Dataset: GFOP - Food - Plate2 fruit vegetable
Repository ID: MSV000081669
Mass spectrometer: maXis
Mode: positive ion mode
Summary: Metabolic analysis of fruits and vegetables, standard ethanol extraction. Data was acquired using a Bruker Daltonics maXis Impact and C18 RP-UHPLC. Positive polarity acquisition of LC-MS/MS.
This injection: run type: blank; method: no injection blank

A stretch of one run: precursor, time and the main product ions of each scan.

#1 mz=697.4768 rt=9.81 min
+++ (> 50 %): 575.5025. ++ (15–50 %): 148.9967,551.5026,571.4702,573.4888,576.5114. + (≤ 15 %): 95.0867,109.1024,183.0429,239.2397,263.2364,313.2743,337.2735,443.2506,552.5114,572.4747,574.4905,697.4796.

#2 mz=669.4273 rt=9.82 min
+++ (> 50 %): 669.4276. + (≤ 15 %): 87.0444,239.2367,573.4912,575.5026,646.4228,667.4019.

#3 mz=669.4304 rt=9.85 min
+++ (> 50 %): 669.4304. ++ (15–50 %): 667.4039. + (≤ 15 %): 155.0102,573.4908,575.4957,646.9253.

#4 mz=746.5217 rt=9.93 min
+++ (> 50 %): 195.0031. ++ (15–50 %): 148.9965,551.4993,577.5125. + (≤ 15 %): 117.0912,389.2526,447.2947,467.2469,506.3381,573.4843,575.5006,576.5046,603.5331,621.4246,621.4868,623.4961,624.5076,625.5120.

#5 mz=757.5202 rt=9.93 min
+++ (> 50 %): 757.5172. + (≤ 15 %): 184.0750,185.0794,337.1656,551.5021,575.4642,575.5078,629.5563,630.5560,631.5650,755.4567.

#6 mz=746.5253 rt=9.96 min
+++ (> 50 %): 195.0030. ++ (15–50 %): 148.9963,447.2937,551.5067. + (≤ 15 %): 117.0927,157.1028,175.1331,233.1754,389.2522,505.3312,552.5021,575.5005,577.5176,601.5256,603.5362,621.4896,623.5051,625.5092.

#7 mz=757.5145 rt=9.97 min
+++ (> 50 %): 757.5179. + (≤ 15 %): 95.0850,184.0721,186.1210,337.1056,337.1696,575.4960,576.5038,577.5130,629.5479,630.5564,631.5628,632.5679,755.4521.

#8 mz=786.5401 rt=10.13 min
+++ (> 50 %): 786.5383. ++ (15–50 %): 184.0745. + (≤ 15 %): 185.0753,313.2752,329.2506,505.3401,599.5204,601.5105,603.5376,641.5078,642.5220,659.5987,664.6249.

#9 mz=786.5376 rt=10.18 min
+++ (> 50 %): 786.5394. ++ (15–50 %): 184.0733. + (≤ 15 %): 117.0864,175.1346,185.0761,329.2484,505.3376,601.5192,603.5334,621.4263,641.5119,657.5708,767.5226.

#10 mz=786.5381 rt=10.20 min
+++ (> 50 %): 184.0736,786.5399. + (≤ 15 %): 329.2451,331.2018,365.1322,385.2722,447.2939,563.3850,577.5162,603.5210,641.5204.

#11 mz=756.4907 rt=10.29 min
+++ (> 50 %): 756.4907. + (≤ 15 %): 184.0753,313.2796,337.1039,337.1676,575.5020,576.5198,627.5306,629.5515,630.5567,631.5668,632.5679,733.4892,733.9885.

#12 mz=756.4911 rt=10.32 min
+++ (> 50 %): 756.4929. + (≤ 15 %): 149.0012,183.0394,200.1151,313.2740,475.2924,575.5010,591.3791,627.5299,628.5537,629.5557,631.5618,632.5723,733.4942,733.9868,753.5417.

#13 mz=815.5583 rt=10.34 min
+++ (> 50 %): 815.5596. + (≤ 15 %): 117.0935,184.0751,337.1042,338.1096,551.4981,575.5005,629.5508,630.5532,631.5704,673.6198,686.6193,687.6292,733.4293,734.4374.

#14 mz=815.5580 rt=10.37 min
+++ (> 50 %): 815.5605. + (≤ 15 %): 184.0749,337.1051,369.3415,389.2506,522.2013,524.2208,575.4996,621.4266,629.5520,630.5580,631.5576,632.5714,686.6126,687.6218.

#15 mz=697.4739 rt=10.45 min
+++ (> 50 %): 148.9969,551.5038,573.4858,575.5032. ++ (15–50 %): 443.2528,552.5014,571.4703,574.4887,576.5063,697.4781. + (≤ 15 %): 95.0840,167.0079,183.0410,239.2352,263.2387,313.2752,549.4868,572.4766.

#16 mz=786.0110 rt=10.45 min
+++ (> 50 %): 786.0123. ++ (15–50 %): 184.0706. + (≤ 15 %): 87.0446,185.0768,200.1236,203.1378,475.2906,533.3340,551.5081,575.5304,599.5063,601.5086,602.5209,603.5257,641.5233,649.4114,659.6086,762.5095.

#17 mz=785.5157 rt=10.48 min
+++ (> 50 %): 785.5112. ++ (15–50 %): 184.0744. + (≤ 15 %): 183.0420,200.1228,475.2853,533.3461,591.3730,599.4974,600.5079,601.5315,603.5324,641.5127,649.4059,762.5206,763.0149,763.5079.

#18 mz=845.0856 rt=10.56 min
+++ (> 50 %): 845.0853. + (≤ 15 %): 186.1263,447.3003,563.3924,843.5731.

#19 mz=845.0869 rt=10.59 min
+++ (> 50 %): 845.0807. + (≤ 15 %): 270.9040,447.2870,591.1880,679.4724,843.5214,843.5706.

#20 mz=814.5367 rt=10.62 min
+++ (> 50 %): 814.5316. + (≤ 15 %): 87.0473,99.0832,184.0743,591.3764,629.5511,631.5618,685.6006,687.6263,765.4891,791.5353,792.0312.

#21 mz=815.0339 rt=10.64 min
+++ (> 50 %): 815.0354. + (≤ 15 %): 87.0406,184.0734,229.1396,337.1120,417.2435,475.2853,495.1977,533.3272,534.3201,575.4934,591.3671,629.5528,649.4162,685.6204,687.6270,791.5319,792.0304.

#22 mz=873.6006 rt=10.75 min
+++ (> 50 %): 873.5981. + (≤ 15 %): 447.2944,533.2556,592.2620,593.2714,594.2854,871.5692.

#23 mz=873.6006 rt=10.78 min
+++ (> 50 %): 873.6007. + (≤ 15 %): 533.2532,592.2661,593.2808,594.2780,679.4741,737.5054,853.5905,871.5815.

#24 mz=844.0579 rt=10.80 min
+++ (> 50 %): 844.0574. + (≤ 15 %): 157.1215,200.1250,341.1882,417.2452,475.2894,476.2952,533.3385,591.3620,649.4069,707.4527,820.5698,821.0649,823.5342,841.5855.

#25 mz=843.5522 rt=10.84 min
+++ (> 50 %): 843.5558. + (≤ 15 %): 87.0433,99.0764,417.2461,443.2495,475.2898,591.3775,649.4116,707.4570,765.4801.

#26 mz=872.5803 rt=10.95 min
+++ (> 50 %): 872.5774. + (≤ 15 %): 148.9957,203.1251,261.1729,475.2952,533.2536,533.3293,591.3608,593.2726,649.4152,708.4501,870.1150,870.6013.

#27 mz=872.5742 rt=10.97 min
+++ (> 50 %): 872.5765. + (≤ 15 %): 87.0442,341.1937,359.1953,417.2477,475.2857,533.2498,533.3262,591.3749,593.2835,594.2725,649.4136,765.4927,849.5719,870.1047.

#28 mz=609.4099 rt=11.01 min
+++ (> 50 %): 609.4139,609.7452. + (≤ 15 %): 608.7424,609.0738.

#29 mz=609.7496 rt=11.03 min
+++ (> 50 %): 609.7488. + (≤ 15 %): 282.3150,324.2948.

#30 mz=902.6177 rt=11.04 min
+++ (> 50 %): 902.6195. + (≤ 15 %): 117.0917,157.1239,447.2882,551.5084,563.3840,679.4591,737.5015.
